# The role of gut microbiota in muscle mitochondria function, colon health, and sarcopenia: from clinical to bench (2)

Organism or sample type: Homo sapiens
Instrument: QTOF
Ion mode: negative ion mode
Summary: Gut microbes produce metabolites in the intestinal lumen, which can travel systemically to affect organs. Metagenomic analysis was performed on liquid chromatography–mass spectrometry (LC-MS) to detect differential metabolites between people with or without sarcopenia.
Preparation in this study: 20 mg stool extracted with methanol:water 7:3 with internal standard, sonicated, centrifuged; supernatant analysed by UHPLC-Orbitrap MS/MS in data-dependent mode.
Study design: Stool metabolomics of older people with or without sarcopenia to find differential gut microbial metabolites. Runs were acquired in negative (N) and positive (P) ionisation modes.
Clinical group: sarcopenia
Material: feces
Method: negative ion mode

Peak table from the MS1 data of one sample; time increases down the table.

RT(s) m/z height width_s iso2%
585 473.220 1.0e3 2 -
585 773.567 9.0e2 3 -
585 641.074 5.4e2 2 -
585 463.180 5.0e2 3 -
585 973.416 4.2e2 2 -
585 460.266 1.4e3 5 -
585 659.039 9.3e2 4 -
585 523.138 7.9e2 3 -
585 378.240 7.4e2 4 -
585 433.248 5.3e2 5 -
585 661.038 4.4e2 2 -
585 162.914 4.0e2 3 -
585 481.351 3.2e2 9 -
586 586.132 7.3e2 3 -
586 479.336 5.3e2 10 -
586 560.191 5.0e2 3 -
587 457.292 4.0e2 5 -
587 389.227 5.1e2 2 -
588 387.229 1.4e3 3 -
588 59.014 5.5e2 3 -
589 381.260 8.2e2 3 -
590 359.214 3.3e2 4 -
590 357.216 7.3e2 6 -
590 460.098 4.4e2 4 -
590 113.926 3.3e2 8 -
591 397.188 1.8e3 2 -
591 97.931 8.9e2 9 -
591 463.181 6.5e2 2 -
591 599.523 6.3e2 3 -
591 484.160 5.7e2 2 -
591 439.175 4.9e2 5 -
591 162.914 4.3e2 4 -
592 443.191 3.9e2 3 -
592 641.073 4.1e2 2 -
593 659.039 1.3e3 3 34
593 523.137 1.0e3 3 -
594 586.134 4.8e2 2 -
594 446.325 1.7e3 3 -
594 509.321 5.9e2 3 -
595 295.264 1.7e3 8 -
